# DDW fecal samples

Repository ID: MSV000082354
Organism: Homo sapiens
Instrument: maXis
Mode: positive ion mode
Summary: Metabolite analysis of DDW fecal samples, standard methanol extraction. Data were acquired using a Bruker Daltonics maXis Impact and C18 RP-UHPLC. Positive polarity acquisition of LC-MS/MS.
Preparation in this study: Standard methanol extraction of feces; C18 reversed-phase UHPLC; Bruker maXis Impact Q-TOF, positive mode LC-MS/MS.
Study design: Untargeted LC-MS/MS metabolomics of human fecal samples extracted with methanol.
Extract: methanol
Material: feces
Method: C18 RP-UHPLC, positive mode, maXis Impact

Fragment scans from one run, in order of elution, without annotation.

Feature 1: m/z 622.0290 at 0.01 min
mz,intensity
289.942,1
290.926,1
329.959,1
331.953,1
351.960,1
353.955,1
393.970,3
395.969,1
413.976,2
415.972,2
455.986,2
457.985,1
475.994,3
477.989,5
478.988,1
540.006,13
541.007,2
558.016,4
559.021,1
622.029,100

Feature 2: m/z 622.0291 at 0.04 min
mz,intensity
289.940,1
291.936,1
331.953,1
351.960,1
353.956,1
393.970,2
395.967,1
413.977,2
415.973,2
455.987,2
457.983,1
475.993,3
477.990,5
478.990,1
540.006,12
541.011,1
558.016,4
622.029,100

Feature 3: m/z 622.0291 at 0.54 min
mz,intensity
289.942,1
291.938,1
331.954,1
351.960,1
393.971,3
413.978,2
415.973,2
455.987,2
457.983,1
475.993,3
477.989,5
478.986,1
540.005,13
541.007,1
558.017,5
559.019,1
622.029,100

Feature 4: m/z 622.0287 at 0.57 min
mz,intensity
287.947,1
289.944,1
331.954,1
351.959,1
353.956,1
393.970,3
395.968,1
413.977,2
415.973,2
455.988,2
457.981,1
475.995,3
477.990,5
478.990,1
540.006,12
541.008,2
558.017,4
559.020,1
622.029,100

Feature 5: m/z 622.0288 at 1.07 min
mz,intensity
269.938,1
289.943,1
290.927,1
331.954,1
351.959,1
353.957,1
393.971,2
413.977,2
415.971,2
455.988,2
457.985,1
475.993,3
477.989,4
478.985,1
540.006,13
541.009,1
558.016,5
622.029,100

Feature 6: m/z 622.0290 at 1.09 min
mz,intensity
287.946,1
289.943,1
290.926,1
331.953,1
351.960,1
353.955,1
393.970,3
413.976,2
415.972,2
455.988,2
457.982,1
475.993,3
477.989,6
478.986,1
540.006,12
541.009,2
558.017,4
559.017,1
622.029,100

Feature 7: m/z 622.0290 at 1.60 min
mz,intensity
289.943,1
331.953,1
351.961,1
373.964,1
393.970,2
413.975,2
415.972,2
455.988,2
457.981,1
475.992,3
477.990,5
478.991,1
540.006,11
541.009,1
558.016,4
622.029,100

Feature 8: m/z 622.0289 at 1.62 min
mz,intensity
289.943,1
291.939,1
331.955,1
351.960,1
353.956,1
393.969,2
413.978,2
415.972,2
455.988,2
457.982,1
475.993,3
477.989,5
540.007,12
541.009,2
558.016,4
622.029,100

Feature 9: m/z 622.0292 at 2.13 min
mz,intensity
269.939,1
289.943,1
331.954,1
351.959,1
393.971,3
395.970,1
413.976,2
415.971,2
455.987,2
457.982,1
475.993,3
477.988,5
478.990,1
540.006,12
541.007,1
558.016,4
622.029,100

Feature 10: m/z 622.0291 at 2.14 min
mz,intensity
289.941,1
291.941,1
331.954,1
351.960,1
353.955,1
393.971,2
413.976,2
415.973,2
455.989,2
457.984,1
475.994,3
477.990,4
478.987,1
540.006,11
541.011,1
558.017,4
559.018,1
622.029,100

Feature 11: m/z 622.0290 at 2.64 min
mz,intensity
289.943,1
331.952,1
351.960,1
352.945,1
353.956,1
393.970,3
395.968,1
413.977,2
415.972,2
455.988,3
457.982,1
475.994,3
477.988,4
540.005,12
541.008,1
558.017,4
559.018,1
622.029,100

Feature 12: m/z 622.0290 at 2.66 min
mz,intensity
289.944,1
329.956,1
331.954,1
333.948,1
351.960,1
353.956,1
393.971,3
413.976,2
415.972,2
455.986,3
457.982,1
475.994,3
477.990,5
478.987,1
540.006,12
541.010,1
558.017,4
559.020,1
622.029,100

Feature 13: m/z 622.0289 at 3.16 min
mz,intensity
289.941,1
291.938,1
331.954,1
351.960,1
353.957,1
373.965,1
393.970,2
413.977,2
415.971,2
455.988,2
457.983,1
475.993,3
477.990,5
478.989,1
540.005,12
541.009,2
558.016,5
559.019,1
622.029,100

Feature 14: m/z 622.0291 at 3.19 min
mz,intensity
269.938,1
287.948,1
289.943,1
291.940,1
331.954,1
333.948,1
351.959,1
353.957,1
393.971,2
413.977,2
415.972,2
455.987,2
457.985,1
475.992,2
477.989,5
478.989,1
540.006,11
541.008,2
558.015,4
559.019,1
622.029,100

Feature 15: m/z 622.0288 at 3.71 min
mz,intensity
289.943,1
329.959,1
331.954,2
351.960,1
353.955,1
393.971,3
395.967,1
413.977,2
415.971,1
455.987,2
457.986,1
475.993,3
477.989,4
478.992,1
540.006,12
541.007,2
558.016,4
559.017,1
622.029,100

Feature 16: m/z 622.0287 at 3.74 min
mz,intensity
289.942,1
331.954,1
351.959,1
353.956,1
393.970,3
395.964,1
413.976,2
415.973,2
455.989,2
457.981,1
475.993,3
477.989,5
478.990,1
540.006,12
541.009,2
558.017,4
622.029,100

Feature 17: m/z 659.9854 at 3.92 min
mz,intensity
622.035,3
657.365,100
658.369,43

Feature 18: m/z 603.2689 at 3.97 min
mz,intensity
227.059,12
245.069,34
246.071,4
263.080,63
264.083,7
281.091,4
415.164,100
416.168,21
417.168,4
433.175,4

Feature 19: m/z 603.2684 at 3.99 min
mz,intensity
227.058,13
245.069,49
246.071,5
263.079,91
264.082,9
281.092,3
415.164,100
416.167,21
417.170,5
433.175,4
434.175,2

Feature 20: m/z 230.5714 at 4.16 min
mz,intensity
56.966,4
95.049,6
100.990,4
105.011,4
105.034,83
106.035,11
145.018,6
147.983,12
149.060,42
150.058,3
160.991,29
161.995,4
163.025,4
165.993,16
179.001,64
180.002,6
184.004,13
197.011,79
198.018,9
199.014,4
201.004,4
202.014,12
215.022,100
216.024,8

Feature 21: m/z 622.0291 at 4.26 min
mz,intensity
289.943,1
290.927,1
291.937,1
331.955,1
351.960,1
353.956,1
373.963,1
393.969,3
395.968,1
413.976,2
415.972,2
455.986,2
457.983,1
475.993,3
477.990,5
478.989,1
540.006,11
541.007,2
558.018,4
559.023,1
622.029,100

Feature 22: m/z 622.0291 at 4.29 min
mz,intensity
289.943,1
331.952,1
351.962,1
353.953,1
373.964,1
393.970,2
413.977,2
415.971,2
455.987,2
457.983,1
475.993,3
477.989,4
478.991,1
540.006,12
541.011,1
558.016,4
559.020,1
622.029,100

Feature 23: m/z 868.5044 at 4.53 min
mz,intensity
868.505,100

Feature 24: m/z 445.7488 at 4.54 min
mz,intensity
128.072,6
255.212,3
273.222,4
398.340,9
399.300,3
430.332,100
431.334,20
445.745,15

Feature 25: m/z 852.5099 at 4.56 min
mz,intensity
233.078,6
234.082,1
622.031,1
644.007,1
852.512,100

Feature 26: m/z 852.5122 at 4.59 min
mz,intensity
233.080,25
622.030,4
852.511,100

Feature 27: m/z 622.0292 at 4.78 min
mz,intensity
287.949,1
289.943,1
291.937,1
331.954,1
351.959,1
353.956,1
373.964,1
393.970,2
413.976,2
415.974,2
455.987,2
457.985,1
475.995,3
477.990,5
540.007,13
541.008,1
558.017,4
559.018,1
622.029,100

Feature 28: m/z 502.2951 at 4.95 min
mz,intensity
261.109,4
382.347,100
383.349,29
484.820,5
502.296,46

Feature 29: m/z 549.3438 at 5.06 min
mz,intensity
197.014,5
215.024,2
261.114,2
295.089,3
299.175,45
300.183,100
301.185,23
302.190,4
313.101,5
331.061,8
424.261,18
425.269,24
426.276,10
549.344,31

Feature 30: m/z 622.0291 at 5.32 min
mz,intensity
289.941,1
290.927,1
329.958,1
331.952,1
351.961,1
353.957,1
373.964,1
393.971,3
395.965,1
413.977,2
415.972,2
455.987,3
457.982,1
475.993,3
477.989,5
540.006,12
541.008,2
558.017,4
559.022,1
622.029,100

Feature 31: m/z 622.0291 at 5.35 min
mz,intensity
289.943,1
291.939,1
331.954,1
351.960,1
393.971,2
395.966,1
413.978,2
415.972,2
455.987,2
457.985,1
475.992,3
477.990,4
540.005,11
541.009,1
558.016,4
622.029,100

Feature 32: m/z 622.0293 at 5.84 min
mz,intensity
289.943,1
331.954,1
351.960,1
353.957,1
373.965,1
393.969,2
413.977,2
415.974,2
455.988,2
457.983,1
475.993,2
477.990,5
478.987,1
540.006,12
541.010,1
558.017,4
559.022,1
622.029,100

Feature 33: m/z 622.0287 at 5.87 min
mz,intensity
287.948,1
289.942,1
331.955,1
351.961,1
353.955,1
393.970,2
395.967,1
413.977,2
415.971,2
455.987,2
457.980,1
475.993,3
477.989,5
540.006,12
541.007,1
558.017,4
559.020,1
622.028,100

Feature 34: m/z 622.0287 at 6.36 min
mz,intensity
289.942,1
331.954,1
333.949,1
351.959,1
353.955,1
373.964,1
393.971,3
395.964,1
413.976,2
415.972,2
455.987,2
457.985,1
475.991,3
477.990,5
540.006,12
541.010,2
558.017,4
559.020,1
622.029,100

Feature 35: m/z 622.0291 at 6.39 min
mz,intensity
287.950,1
289.943,1
290.928,1
331.955,1
351.959,1
353.957,1
393.970,2
395.966,1
413.976,2
415.972,2
455.986,2
457.982,1
475.993,3
477.989,4
478.990,1
540.006,12
541.008,1
558.017,4
559.020,1
622.029,100

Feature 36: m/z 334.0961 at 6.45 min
mz,intensity
105.033,54
106.036,4
149.059,100
150.062,9
160.990,8
179.001,17
197.011,25
215.022,28
216.026,2
267.054,4
285.065,4

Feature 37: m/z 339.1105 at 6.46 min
mz,intensity
105.033,56
106.036,4
149.059,36
150.064,3
182.973,6
194.974,5
196.954,3
200.986,5
210.988,2
212.984,12
220.988,4
230.995,4
239.000,13
257.009,2
265.013,5
283.026,12
337.105,100
339.109,5

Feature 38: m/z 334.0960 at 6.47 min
mz,intensity
105.033,60
106.036,4
149.059,100
150.063,10
160.990,8
179.001,17
197.012,25
215.022,28
216.026,2
267.053,3
285.065,4

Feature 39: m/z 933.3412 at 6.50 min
mz,intensity
451.038,2
469.047,12
470.050,2
619.225,100
620.228,36
621.227,12
622.232,2
637.235,9
638.241,3

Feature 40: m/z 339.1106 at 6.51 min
mz,intensity
105.033,38
149.058,24
182.973,2
197.008,2
200.984,3
212.984,6
230.994,2
239.001,9
283.023,5
337.105,100
339.110,4

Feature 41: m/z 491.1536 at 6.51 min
mz,intensity
105.033,55
106.037,4
149.059,78
150.064,10
160.988,2
179.002,7
197.011,10
215.023,18
249.044,2
267.056,8
285.065,16
334.097,100
335.100,10
336.095,3
345.063,3
371.081,18
372.085,4
389.091,11
390.095,2
475.106,38
476.111,13

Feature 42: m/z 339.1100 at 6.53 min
mz,intensity
105.033,13
149.059,13
197.014,3
215.021,4
337.104,100
339.112,3

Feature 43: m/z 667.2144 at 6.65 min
mz,intensity
233.079,10
337.104,100
337.234,9
338.108,21
339.112,3
353.100,6

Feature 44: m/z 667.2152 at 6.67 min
mz,intensity
229.070,4
233.079,11
243.089,5
247.084,6
261.100,5
337.104,100
337.236,16
338.109,16
338.236,4
339.252,19
340.251,2
349.191,4
353.101,12
353.197,3
355.216,14
356.221,2
371.212,5
372.215,2
373.226,45
374.230,8
391.233,15
541.340,4
622.010,2

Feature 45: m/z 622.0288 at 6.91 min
mz,intensity
289.942,1
290.928,1
291.938,1
329.958,1
331.952,1
337.104,1
351.961,1
393.971,3
413.976,2
415.972,2
455.986,3
457.983,1
475.994,3
477.988,5
478.990,1
540.006,12
541.008,2
558.016,4
559.021,1
622.029,100

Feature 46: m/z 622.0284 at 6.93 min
mz,intensity
269.936,1
287.947,1
289.943,1
331.953,1
333.948,1
337.105,1
349.238,1
351.960,1
353.956,1
393.969,3
413.977,2
415.973,2
455.988,2
457.984,1
475.994,3
477.989,5
478.989,1
540.006,12
541.008,1
558.017,4
622.029,100

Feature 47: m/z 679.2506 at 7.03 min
mz,intensity
335.193,15
337.104,100
337.235,8
338.105,19
338.203,2
339.118,3
353.199,9
365.137,92
366.140,12
435.093,4
659.323,7
677.337,5

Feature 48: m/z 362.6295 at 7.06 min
mz,intensity
105.033,100
106.035,13
163.075,53
164.080,12
179.000,6
197.010,9
215.025,13

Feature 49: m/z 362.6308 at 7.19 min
mz,intensity
105.034,100
106.037,9
160.992,6
163.075,63
164.080,8
179.002,13
197.012,21
215.023,28
216.027,3
243.098,2
295.087,2
319.050,2
359.085,3

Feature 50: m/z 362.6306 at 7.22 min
mz,intensity
105.034,100
106.038,10
160.990,7
163.075,52
164.079,6
179.002,14
197.013,23
215.022,24
243.102,4
319.053,2

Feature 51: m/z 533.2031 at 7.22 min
mz,intensity
105.034,91
106.038,8
149.060,5
160.990,4
163.076,100
164.079,13
179.003,9
197.013,14
209.065,4
215.024,18
240.092,6
295.085,4
301.110,31
302.111,4
319.051,5
341.070,5
359.085,4
362.129,74
363.133,7
381.101,25
382.104,6
399.113,71
400.116,22
503.139,100
504.142,27
505.149,6
521.150,29
522.149,10
